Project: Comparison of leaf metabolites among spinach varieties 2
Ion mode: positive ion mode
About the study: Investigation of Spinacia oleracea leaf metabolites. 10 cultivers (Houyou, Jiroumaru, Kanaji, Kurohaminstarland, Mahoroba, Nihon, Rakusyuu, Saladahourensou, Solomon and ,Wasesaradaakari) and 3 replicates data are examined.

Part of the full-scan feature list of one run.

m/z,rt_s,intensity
1105.544,2660,2.7e4
394.860,2662,3.3e4
552.781,2664,4.0e4
789.675,2664,3.8e4
394.847,2664,3.7e4
502.528,2664,2.9e4
1133.740,2664,2.9e4
460.652,2664,2.7e4
368.525,2664,2.3e4
394.840,2664,1.8e4
552.770,2664,1.7e4
614.181,2664,1.3e4
368.519,2665,1.3e4
1280.206,2667,2.8e4
691.016,2670,4.4e4
614.238,2670,3.8e4
552.815,2670,3.4e4
394.870,2670,3.4e4
425.245,2670,2.6e4
502.559,2670,2.6e4
460.680,2670,2.4e4
921.336,2670,2.3e4
469.354,2670,1.7e4
378.030,2670,1.4e4
789.703,2672,3.9e4
460.666,2672,2.7e4
425.232,2672,2.7e4
940.596,2672,1.4e4
758.528,2674,2.0e4
394.860,2676,2.5e4
204.499,2676,1.4e4
345.505,2676,1.3e4
394.857,2679,3.6e4
1381.938,2679,3.1e4
425.227,2679,3.1e4
368.534,2679,2.5e4
853.807,2679,1.7e4
552.799,2681,4.0e4
921.314,2681,2.7e4
460.670,2681,2.2e4
1165.666,2681,1.7e4
541.282,2683,3.8e4
1279.704,2683,3.7e4
378.031,2683,1.4e4
335.259,2685,1.5e4
387.768,2685,1.3e4
306.742,2687,2.4e4
1104.702,2687,1.6e4
617.421,2687,1.4e4
376.033,2687,1.4e4
502.538,2688,3.3e4
921.292,2688,3.2e4
460.660,2688,2.9e4
691.005,2688,1.7e4
394.852,2690,4.2e4
368.530,2690,3.0e4
338.342,2690,2.3e4
394.839,2690,1.6e4
1097.704,2690,1.5e4
937.549,2690,1.5e4
1008.644,2690,1.5e4
368.516,2690,1.4e4
789.675,2692,3.8e4
552.771,2692,2.8e4
502.523,2692,2.4e4
1165.332,2692,1.8e4
541.282,2694,4.3e4
613.468,2694,3.9e4
425.220,2694,3.9e4
502.529,2694,3.7e4
460.655,2694,3.6e4
425.214,2694,2.5e4
853.472,2694,2.3e4
381.036,2694,2.3e4
775.509,2694,2.2e4
959.568,2694,2.1e4
345.494,2694,2.0e4
975.544,2694,1.8e4
204.499,2694,1.6e4
1261.690,2694,1.6e4
325.172,2694,1.5e4
1109.494,2694,1.4e4
1120.727,2696,3.6e4
852.805,2696,2.6e4
757.525,2698,3.8e4
1007.640,2698,2.4e4
1021.655,2698,1.9e4
968.630,2698,1.5e4
1278.701,2699,3.9e4
655.513,2699,2.8e4
789.707,2701,3.1e4
595.473,2701,2.9e4
921.319,2701,2.3e4
368.540,2703,2.1e4
552.785,2705,3.3e4
853.141,2705,2.7e4
1147.757,2705,1.5e4
690.974,2706,4.3e4
614.199,2706,3.9e4
394.846,2706,3.3e4
758.528,2706,1.9e4
378.031,2706,1.5e4
614.471,2708,1.6e4
335.259,2708,1.6e4
614.190,2710,4.0e4
541.281,2712,3.7e4
394.869,2715,2.2e4
614.239,2715,2.1e4
425.245,2715,1.9e4
691.018,2715,1.8e4
394.863,2717,3.7e4
236.185,2717,3.4e4
425.236,2717,3.1e4
502.550,2717,3.0e4
460.670,2717,2.8e4
1105.576,2717,2.7e4
368.540,2717,2.1e4
1097.716,2717,1.3e4
789.706,2719,3.8e4
368.537,2719,1.8e4
345.502,2719,1.3e4
382.030,2719,1.3e4
954.573,2724,1.5e4
506.324,2724,1.5e4
552.781,2726,3.0e4
1105.541,2726,2.7e4
460.655,2726,2.4e4
368.525,2726,1.9e4
959.568,2726,1.6e4
425.220,2727,2.6e4
921.303,2727,2.2e4
345.495,2727,1.4e4
368.531,2729,1.6e4
614.215,2731,4.0e4
394.854,2731,2.4e4
614.195,2735,3.9e4
394.842,2735,2.8e4
269.802,2735,1.8e4
539.602,2735,1.6e4
327.655,2735,1.4e4
179.869,2735,1.4e4
215.842,2736,1.5e4
600.419,2736,1.4e4
551.854,2736,1.3e4
394.835,2738,1.9e4
552.762,2738,1.3e4
460.649,2740,2.2e4
921.274,2741,2.8e4
425.215,2741,2.3e4
539.606,2741,1.5e4
552.772,2743,4.1e4
394.837,2743,3.2e4
460.642,2743,3.0e4
425.210,2743,2.6e4
368.517,2743,2.5e4
359.732,2743,1.6e4
1097.711,2743,1.5e4
269.804,2743,1.4e4
690.951,2747,4.0e4
502.515,2747,2.1e4
469.354,2747,1.8e4
539.589,2747,1.6e4
614.204,2748,3.6e4
690.977,2748,3.6e4
552.786,2748,3.0e4
789.681,2748,2.7e4
921.287,2748,2.0e4
394.844,2748,1.6e4
599.410,2753,1.6e4
583.415,2755,2.6e4
618.429,2755,1.6e4
690.991,2757,4.0e4
614.217,2757,4.0e4
552.796,2757,3.4e4
394.857,2757,3.3e4
789.699,2757,3.0e4
425.231,2757,2.7e4
502.543,2757,2.7e4
1105.559,2757,2.6e4
921.308,2757,2.5e4
1381.928,2757,2.4e4
368.535,2757,1.9e4
460.667,2759,2.5e4
394.862,2759,2.1e4
502.546,2759,1.9e4
789.718,2764,3.3e4
921.332,2764,2.5e4
368.543,2764,1.7e4
614.236,2766,4.3e4
552.813,2766,4.0e4
425.243,2766,2.8e4
502.559,2766,2.5e4
460.679,2766,2.4e4
541.616,2766,2.4e4
368.546,2766,2.0e4
359.728,2766,1.6e4
394.878,2766,1.6e4
345.513,2766,1.4e4
215.842,2766,1.3e4
469.354,2768,1.8e4
552.824,2770,1.8e4
539.595,2771,1.6e4
1381.942,2773,2.2e4
1105.574,2773,2.1e4
359.737,2773,1.9e4
614.228,2775,3.7e4
812.419,2777,2.3e4
690.988,2779,3.9e4
614.209,2779,3.6e4
789.693,2779,3.0e4
502.538,2779,2.2e4
359.740,2779,1.5e4
368.532,2779,1.3e4
269.805,2780,1.4e4
541.281,2782,4.5e4
394.863,2782,2.6e4
502.551,2782,2.5e4
425.235,2782,2.2e4
921.319,2782,2.2e4
405.207,2784,1.4e4
425.221,2784,1.4e4
394.863,2786,2.1e4
552.825,2787,2.0e4
691.045,2787,1.8e4
810.888,2787,1.7e4
716.523,2791,1.5e4
551.352,2791,1.5e4
382.030,2791,1.4e4
394.871,2793,2.7e4
1381.983,2793,2.4e4
460.679,2793,2.2e4
269.800,2793,1.6e4
368.539,2793,1.6e4
215.843,2795,1.3e4
691.022,2796,3.2e4
614.244,2796,3.1e4
552.823,2796,2.5e4
1105.608,2796,1.9e4
502.564,2796,1.9e4
368.548,2796,1.6e4
551.854,2798,1.4e4
614.250,2802,3.2e4
691.028,2802,2.9e4
789.734,2802,2.5e4
394.876,2802,2.3e4
502.570,2802,2.2e4
425.250,2802,2.1e4
460.688,2802,2.1e4
368.551,2802,1.5e4
215.844,2802,1.4e4
425.234,2805,1.8e4
345.506,2805,1.4e4
179.869,2805,1.3e4
502.539,2807,2.1e4
425.230,2807,2.0e4
1105.559,2807,1.9e4
378.031,2809,1.5e4
614.197,2810,3.3e4
425.243,2814,3.2e4
502.557,2814,3.0e4
635.431,2814,2.7e4
460.678,2814,2.5e4
552.793,2816,2.8e4
394.853,2816,2.5e4
368.532,2816,1.5e4
790.111,2816,1.4e4
789.718,2818,3.5e4
921.329,2818,2.9e4
614.252,2821,2.5e4
1185.663,2821,1.4e4
583.415,2823,2.1e4
1381.962,2825,2.8e4
541.615,2825,1.4e4
789.779,2827,2.4e4
552.797,2828,3.9e4
789.699,2828,3.5e4
394.854,2828,2.0e4
552.788,2828,1.5e4
327.650,2828,1.5e4
617.421,2830,2.3e4
368.541,2830,1.8e4
1041.777,2830,1.5e4
1185.164,2832,2.7e4
785.460,2832,2.3e4
806.541,2834,4.1e4
614.241,2834,3.7e4
691.015,2835,4.0e4
552.814,2835,3.3e4
1105.596,2835,2.8e4
394.871,2835,2.5e4
502.561,2835,2.2e4
425.243,2835,2.2e4
770.489,2835,2.1e4
789.443,2835,1.7e4
1125.534,2835,1.7e4
541.282,2837,3.3e4
378.031,2837,1.5e4
394.865,2839,2.9e4
460.673,2839,2.8e4
425.237,2839,2.8e4
818.560,2839,2.6e4
832.577,2839,2.3e4
1497.006,2839,1.9e4
1042.780,2839,1.4e4
345.507,2839,1.3e4
769.486,2841,3.9e4
381.036,2841,1.9e4
1132.737,2842,3.9e4
729.494,2842,3.8e4
567.442,2842,2.5e4
1122.532,2842,2.3e4
909.558,2842,1.6e4
831.573,2844,3.8e4
691.008,2844,3.7e4
1120.727,2844,2.6e4
368.544,2844,2.0e4
292.726,2846,2.1e4
460.659,2848,1.9e4
425.223,2848,1.8e4
382.030,2848,1.4e4
627.482,2850,3.2e4
790.113,2850,1.4e4
789.701,2851,3.7e4
394.861,2851,3.5e4
460.665,2851,2.9e4
764.506,2851,2.5e4
1358.784,2851,1.5e4
552.793,2853,4.1e4
394.856,2853,3.6e4
502.540,2853,2.9e4
921.298,2853,2.7e4
1381.916,2853,2.7e4
368.533,2853,2.7e4
1105.546,2853,2.6e4
345.498,2853,1.6e4
789.691,2855,3.7e4
614.201,2857,3.5e4
552.783,2857,2.8e4
502.533,2857,1.9e4
460.655,2857,1.9e4
792.562,2857,1.5e4
789.675,2858,2.8e4
394.845,2858,2.6e4
425.217,2858,2.2e4
1124.533,2858,2.1e4
368.523,2858,1.6e4
394.852,2860,3.5e4
425.228,2860,3.2e4
368.529,2860,2.3e4
614.224,2862,4.5e4
552.802,2862,4.1e4
425.234,2862,3.6e4
502.546,2862,3.0e4
368.537,2862,2.7e4
1105.567,2862,2.7e4
394.861,2863,3.4e4
789.712,2865,3.7e4
691.008,2865,3.6e4
1381.948,2865,2.5e4
552.808,2867,2.7e4
394.866,2867,2.1e4
425.239,2867,1.7e4
460.675,2867,1.7e4
691.022,2870,4.0e4
614.240,2870,3.8e4
552.818,2870,3.1e4
789.735,2870,3.1e4
425.251,2870,2.5e4
381.036,2870,1.4e4
394.876,2872,2.5e4
502.564,2872,2.3e4
921.352,2872,2.2e4
460.687,2872,2.0e4
368.551,2872,1.8e4
284.296,2872,1.4e4
1381.992,2876,2.2e4
691.033,2878,1.7e4
460.692,2878,1.5e4
614.248,2883,4.1e4
552.824,2883,3.3e4
269.800,2883,1.4e4
539.593,2883,1.4e4
345.517,2883,1.3e4
789.724,2885,2.6e4
368.545,2885,1.8e4
1105.586,2888,2.0e4
691.012,2890,3.5e4
236.185,2890,2.7e4
691.005,2892,3.3e4
614.227,2892,3.2e4
552.808,2892,2.8e4
425.238,2892,2.1e4
460.673,2892,2.1e4
541.617,2892,1.9e4
502.550,2892,1.8e4
394.863,2893,2.3e4
921.320,2893,1.6e4
897.626,2893,1.5e4
368.539,2893,1.5e4
345.506,2893,1.3e4
